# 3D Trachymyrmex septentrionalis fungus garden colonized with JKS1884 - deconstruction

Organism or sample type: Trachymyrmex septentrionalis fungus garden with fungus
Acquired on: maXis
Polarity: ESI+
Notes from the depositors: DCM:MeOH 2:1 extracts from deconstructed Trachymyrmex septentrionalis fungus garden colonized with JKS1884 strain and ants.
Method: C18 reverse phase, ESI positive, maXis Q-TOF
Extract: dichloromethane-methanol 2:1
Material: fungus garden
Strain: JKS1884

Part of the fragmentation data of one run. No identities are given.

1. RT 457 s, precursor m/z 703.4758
strong (>30%): 615.3847 575.3526 703.4720 391.2475 463.2686 616.3940 335.2175
medium (5-30%): 685.4636 576.3547 211.0561

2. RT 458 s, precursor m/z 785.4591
strong (>30%): 184.0734
medium (5-30%): 120.9678 185.0753 599.5060 219.0022 600.5096 651.4596 539.3435 633.4526 445.2519

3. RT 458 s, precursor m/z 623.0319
strong (>30%): 540.0057 623.0319 477.9893 558.0164
medium (5-30%): 393.9702 475.9937 455.9868 413.9755 415.9731 541.0079

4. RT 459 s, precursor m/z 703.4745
strong (>30%): 615.3918 335.2159 391.2436 575.3558 703.4772
medium (5-30%): 463.2635 576.3559 616.3872 685.4750 184.0706

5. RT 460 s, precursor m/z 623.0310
strong (>30%): 623.0323 540.0054 477.9875 558.0142
medium (5-30%): 475.9940 393.9697 455.9881 331.9542 415.9730 413.9739

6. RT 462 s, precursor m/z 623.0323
strong (>30%): 540.0058 623.0317 477.9889 558.0153
medium (5-30%): 475.9935 455.9873 393.9702 413.9752 415.9713 331.9518

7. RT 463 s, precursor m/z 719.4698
strong (>30%): 577.5217 578.5240 479.2603 447.2324 589.3315 719.4683 559.3572
medium (5-30%): 531.2891 295.1476 519.2925

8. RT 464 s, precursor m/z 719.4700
strong (>30%): 577.5171 578.5179 479.2593 719.4783 589.3359
medium (5-30%): 629.3672 223.1310 599.5025 717.4513 559.3577

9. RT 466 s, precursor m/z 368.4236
strong (>30%): 368.4230
medium (5-30%): 200.2377
weak (<5%): 340.3593 201.2392 366.4083 191.1831 197.1144 110.0655 151.1495 203.1428

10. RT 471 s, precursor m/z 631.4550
strong (>30%): 335.2176 543.3658 319.2236 317.2069 631.4596 629.4379 320.2261 503.3344 544.3694
medium (5-30%): 613.4466

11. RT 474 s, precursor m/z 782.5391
strong (>30%): 184.0735 201.0368 782.5386 203.0525 320.2546 390.2984 404.3131 554.3271 612.3722 313.1239

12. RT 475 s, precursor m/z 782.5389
strong (>30%): 184.0732 201.0374 782.5393 203.0525 390.2974 320.2548 404.3122
medium (5-30%): 554.3315 612.3749 202.0436

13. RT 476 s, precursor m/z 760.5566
strong (>30%): 184.0738
medium (5-30%): 272.2559 138.0921 185.0776 308.2584 290.2457
weak (<5%): 274.2534 275.2383 257.2255

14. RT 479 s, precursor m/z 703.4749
strong (>30%): 615.3865 527.2980 463.2662 597.3768 335.2178 303.1559 486.2944 223.1301 391.2455 247.1296

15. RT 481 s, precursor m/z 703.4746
strong (>30%): 487.2660 575.3546 463.2659 263.1243 615.3864 557.3455
medium (5-30%): 335.2176 488.2702 207.1000 446.2629

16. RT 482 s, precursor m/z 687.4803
strong (>30%): 599.3921 559.3615 687.4865 447.2675 600.3956
medium (5-30%): 669.4756 375.2503 560.3563 391.2441 547.3704

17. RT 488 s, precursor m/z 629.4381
strong (>30%): 317.2076 501.3189 541.3490 207.0992 247.1296
medium (5-30%): 335.2169 502.3230 305.1355 389.2283 261.1443

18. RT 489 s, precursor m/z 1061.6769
strong (>30%): 1061.6736 973.5902
medium (5-30%): 974.5923 333.2008 755.4698 629.3663 901.5621 813.4775 589.3329 335.2206

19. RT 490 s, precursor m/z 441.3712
strong (>30%): 441.3665
medium (5-30%): 287.2326 121.1035 135.1185 159.1183 149.0929 137.1284 200.1169 107.0844 157.1039

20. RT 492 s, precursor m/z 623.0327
strong (>30%): 540.0057 623.0316 477.9901 558.0179
medium (5-30%): 475.9922 455.9866 393.9689 620.7026 413.9751 541.0106

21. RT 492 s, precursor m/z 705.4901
strong (>30%): 617.4014 463.2661 223.1304 487.2674 211.0581 351.1776 618.4060 445.2553 311.1450
medium (5-30%): 335.2200

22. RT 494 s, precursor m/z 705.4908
strong (>30%): 487.2667 463.2653 575.3558 617.4023 557.3450 263.1248
medium (5-30%): 423.2352 577.3688 207.0995 488.2701

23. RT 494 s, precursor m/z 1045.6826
strong (>30%): 1045.6805 957.5878
medium (5-30%): 885.5704 958.5970 1043.6715 886.5757 643.3867 573.3384 741.4498 755.4764

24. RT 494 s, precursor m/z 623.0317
strong (>30%): 623.0313 540.0053 477.9883
medium (5-30%): 558.0149 393.9692 475.9907 455.9860 620.7070 413.9762 541.0069

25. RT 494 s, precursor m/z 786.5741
strong (>30%): 184.0735 280.2628
medium (5-30%): 138.0921 290.2472 281.2670 257.2259 308.2590 185.0777 275.2395 588.4999

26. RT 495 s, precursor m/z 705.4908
strong (>30%): 447.2347 575.3549 423.2340 577.3673 487.2650 463.2672 435.2358 557.3451 617.4014 335.1471

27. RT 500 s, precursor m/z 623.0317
strong (>30%): 540.0061 623.0337 477.9901 558.0166
medium (5-30%): 620.7048 475.9931 393.9685 455.9859 413.9769 331.9523

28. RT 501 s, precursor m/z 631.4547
strong (>30%): 501.3182 317.2072 207.0991 502.3230
medium (5-30%): 261.1451 631.4561 305.1330 389.2301 318.2100 319.2218

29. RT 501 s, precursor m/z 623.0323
strong (>30%): 540.0057 623.0322 477.9899 558.0161
medium (5-30%): 620.7053 475.9943 393.9702 455.9864 413.9761 415.9731

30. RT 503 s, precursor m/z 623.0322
strong (>30%): 623.0334 540.0063 477.9897 558.0157
medium (5-30%): 620.7047 393.9703 475.9962 455.9894 413.9750 415.9724
